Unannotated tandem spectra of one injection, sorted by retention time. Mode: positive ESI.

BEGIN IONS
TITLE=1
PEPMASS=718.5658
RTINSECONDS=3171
184.011 100
185.000 20
185.979 6
577.586 8
END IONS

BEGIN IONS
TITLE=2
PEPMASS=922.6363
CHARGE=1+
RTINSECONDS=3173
404.280 22
468.912 24
799.767 23
801.569 24
820.671 37
862.622 22
863.599 100
885.775 29
904.681 86
905.720 58
END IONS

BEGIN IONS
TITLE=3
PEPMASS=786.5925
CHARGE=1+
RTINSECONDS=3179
184.004 100
185.076 23
186.048 10
743.561 16
END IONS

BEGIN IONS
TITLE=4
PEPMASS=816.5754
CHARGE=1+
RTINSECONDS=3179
184.062 100
550.408 14
718.603 10
756.602 4
757.564 20
END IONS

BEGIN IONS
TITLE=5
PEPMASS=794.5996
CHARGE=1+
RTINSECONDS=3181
184.013 100
185.026 26
186.078 8
611.568 14
653.641 8
735.531 85
END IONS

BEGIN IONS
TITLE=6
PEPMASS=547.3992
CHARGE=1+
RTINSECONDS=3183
237.161 28
323.173 10
361.259 52
379.296 13
435.354 100
449.114 18
460.265 42
511.685 16
529.495 45
538.325 44
END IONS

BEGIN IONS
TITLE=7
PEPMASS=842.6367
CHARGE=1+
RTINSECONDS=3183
183.969 46
490.349 11
655.624 36
657.789 72
659.824 9
701.523 11
783.513 100
799.629 13
813.580 10
824.830 39
END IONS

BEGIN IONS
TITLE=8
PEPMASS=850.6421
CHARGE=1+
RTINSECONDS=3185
184.114 25
566.337 77
568.326 32
667.636 20
752.682 47
763.597 55
768.554 46
791.635 100
792.668 42
832.913 51
END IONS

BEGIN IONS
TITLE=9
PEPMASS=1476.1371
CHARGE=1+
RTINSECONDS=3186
692.605 100
706.631 12
716.611 10
717.600 10
758.616 13
759.621 14
784.629 97
785.595 9
798.623 17
967.620 13
END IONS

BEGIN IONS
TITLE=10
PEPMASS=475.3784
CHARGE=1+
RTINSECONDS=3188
149.017 72
179.177 49
223.086 44
303.243 85
336.366 51
341.233 36
417.236 85
429.352 44
432.300 54
457.527 100
END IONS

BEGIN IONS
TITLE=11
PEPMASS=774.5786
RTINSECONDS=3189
184.007 65
185.010 12
186.108 5
385.361 29
390.270 100
731.585 5
756.601 29
END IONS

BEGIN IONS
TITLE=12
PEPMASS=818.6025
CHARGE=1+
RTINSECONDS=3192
183.994 100
184.931 5
464.444 4
674.632 5
720.607 5
759.606 11
END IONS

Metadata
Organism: Homo sapiens
Instrument: LTQ Orbitrap Velos
This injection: treatment: pandemic H1N1 influenza virus (Cal04); method: lipidomics LC-MS/MS, positive mode, C18 column, LTQ Orbitrap Velos; time: 0 h; extract: MPLEx chloroform/methanol, organic phase (lipids); strain: Calu-3; material: cultured lung cells, lipid extract
Project: Human Calu-3 cell lipidome response to H1N1
Repository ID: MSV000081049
